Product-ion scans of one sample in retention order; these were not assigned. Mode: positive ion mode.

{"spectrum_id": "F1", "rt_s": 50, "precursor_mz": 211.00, "mz": [84.87, 98.16, 105.08, 107.04, 108.00, 109.06, 123.26, 126.01, 127.20, 128.00, 133.07, 138.87, 140.04, 140.54, 148.09, 149.05, 151.02, 151.89, 154.18, 156.95, 159.16, 161.08, 165.20, 166.04, 168.00, 169.00, 169.98, 179.15, 183.24, 184.13, 187.49, 192.43, 193.00, 194.10, 195.05, 211.17], "intensity": [3, 3, 10, 7, 3, 7, 6, 5, 11, 2, 5, 8, 3, 7, 3, 12, 3, 9, 11, 3, 12, 3, 15, 3, 7, 13, 100, 6, 7, 12, 14, 6, 54, 15, 6, 12]}

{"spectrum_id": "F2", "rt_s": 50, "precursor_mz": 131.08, "mz": [59.92, 70.03, 71.00, 73.93, 74.96, 76.65, 84.88, 85.86, 86.93, 88.03, 88.91, 89.88, 101.03, 103.06, 109.86, 110.60, 112.89, 113.88, 118.81, 120.90, 131.03], "intensity": [2, 2, 2, 5, 3, 2, 82, 11, 29, 3, 5, 100, 19, 5, 16, 3, 72, 92, 4, 2, 32]}

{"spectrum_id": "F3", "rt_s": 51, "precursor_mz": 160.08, "mz": [57.04, 59.04, 68.66, 97.00, 97.86, 99.13, 99.92, 101.95, 103.19, 107.92, 108.89, 113.12, 113.98, 114.99, 116.02, 117.31, 118.13, 118.92, 129.83, 131.67, 133.00, 138.93, 139.55, 141.98, 142.93, 148.45, 159.99], "intensity": [4, 31, 11, 10, 31, 7, 3, 7, 30, 3, 14, 8, 59, 22, 28, 5, 25, 42, 3, 29, 2, 60, 49, 100, 35, 12, 55]}

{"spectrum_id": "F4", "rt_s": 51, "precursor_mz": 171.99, "mz": [71.99, 88.92, 89.91, 116.06, 125.86, 130.06, 130.83, 143.93, 145.01, 153.96, 154.98, 172.02], "intensity": [17, 100, 12, 6, 55, 4, 4, 4, 3, 7, 10, 16]}

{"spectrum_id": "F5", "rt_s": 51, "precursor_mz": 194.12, "mz": [57.86, 99.98, 134.96, 149.13, 151.05, 151.89, 152.83, 166.15, 170.88, 176.05, 176.98, 179.32, 194.14], "intensity": [3, 5, 15, 4, 2, 9, 100, 18, 4, 5, 3, 3, 9]}

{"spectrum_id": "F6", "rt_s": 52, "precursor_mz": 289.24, "mz": [115.99, 127.01, 132.78, 145.07, 188.97, 209.03, 217.04, 220.78, 242.72, 243.31, 247.95, 260.86, 265.88, 271.03, 272.12], "intensity": [6, 17, 5, 14, 5, 3, 2, 28, 61, 11, 100, 6, 7, 72, 7]}

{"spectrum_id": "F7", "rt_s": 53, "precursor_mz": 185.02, "mz": [82.81, 94.95, 102.15, 107.01, 111.13, 123.03, 128.14, 139.02, 140.06, 140.88, 143.01, 143.87, 149.01, 156.92, 158.09, 164.08, 166.99, 167.99, 173.00], "intensity": [2, 4, 2, 2, 2, 3, 3, 3, 4, 45, 7, 100, 14, 7, 3, 4, 85, 9, 5]}

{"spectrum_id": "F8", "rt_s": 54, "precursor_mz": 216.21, "mz": [111.15, 123.03, 144.33, 145.17, 156.08, 157.12, 159.05, 160.16, 169.95, 171.23, 174.40, 174.97, 181.12, 188.10, 188.88, 198.01, 199.18, 201.05, 216.06], "intensity": [4, 2, 3, 7, 14, 3, 3, 7, 15, 21, 15, 100, 2, 5, 2, 23, 54, 2, 5]}

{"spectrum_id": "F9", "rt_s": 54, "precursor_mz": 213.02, "mz": [80.98, 82.99, 85.06, 88.01, 94.92, 109.13, 114.96, 118.92, 120.87, 123.09, 131.12, 135.18, 153.00, 157.07, 163.15, 166.21, 166.83, 168.94, 170.20, 171.11, 171.82, 175.86, 177.20, 184.95, 192.08, 195.06, 196.00, 213.23], "intensity": [8, 2, 3, 11, 9, 2, 2, 4, 7, 4, 6, 4, 4, 7, 4, 2, 100, 16, 12, 7, 22, 3, 14, 6, 4, 81, 5, 22]}

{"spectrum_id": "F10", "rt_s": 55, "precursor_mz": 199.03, "mz": [66.92, 68.91, 70.89, 72.00, 78.92, 80.96, 81.98, 82.95, 83.98, 84.90, 85.92, 92.98, 94.94, 95.97, 96.91, 98.07, 99.91, 101.07, 107.03, 108.12, 109.07, 110.96, 113.98, 121.02, 124.02, 124.92, 128.01, 135.08, 139.15, 141.96, 156.29, 157.84, 163.15, 180.07, 181.01, 199.18], "intensity": [9, 25, 8, 12, 16, 33, 4, 51, 5, 5, 12, 23, 29, 4, 61, 6, 17, 4, 29, 4, 6, 27, 18, 38, 5, 8, 9, 5, 6, 4, 4, 66, 7, 6, 20, 100]}

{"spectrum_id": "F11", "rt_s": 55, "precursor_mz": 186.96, "mz": [87.97, 96.92, 102.05, 114.83, 124.82, 130.07, 131.06, 135.77, 141.08, 142.82, 144.90, 145.78, 155.10, 163.92, 166.00, 168.94, 174.40, 184.27, 187.19], "intensity": [20, 20, 4, 31, 32, 4, 5, 2, 4, 34, 5, 100, 6, 6, 4, 24, 2, 4, 9]}

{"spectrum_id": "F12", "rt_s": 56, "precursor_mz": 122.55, "mz": [68.04, 68.94, 76.00, 80.96, 81.91, 86.12, 88.33, 91.96, 93.04, 94.15, 95.08, 101.51, 102.02, 103.96, 105.04, 113.06], "intensity": [3, 5, 2, 49, 6, 5, 13, 4, 6, 9, 17, 100, 19, 28, 14, 12]}

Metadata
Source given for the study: sea water
Mass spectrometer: TSQ Vantage (Thermo Scientific)
Setting: coastal bay, surface water
Method: reverse phase LC, TSQ Vantage SRM, ESI
Material: surface seawater
Data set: MetaboLights MTBLS293 - GNPS Metabolites from surface seawater collected in Narragansett Bay
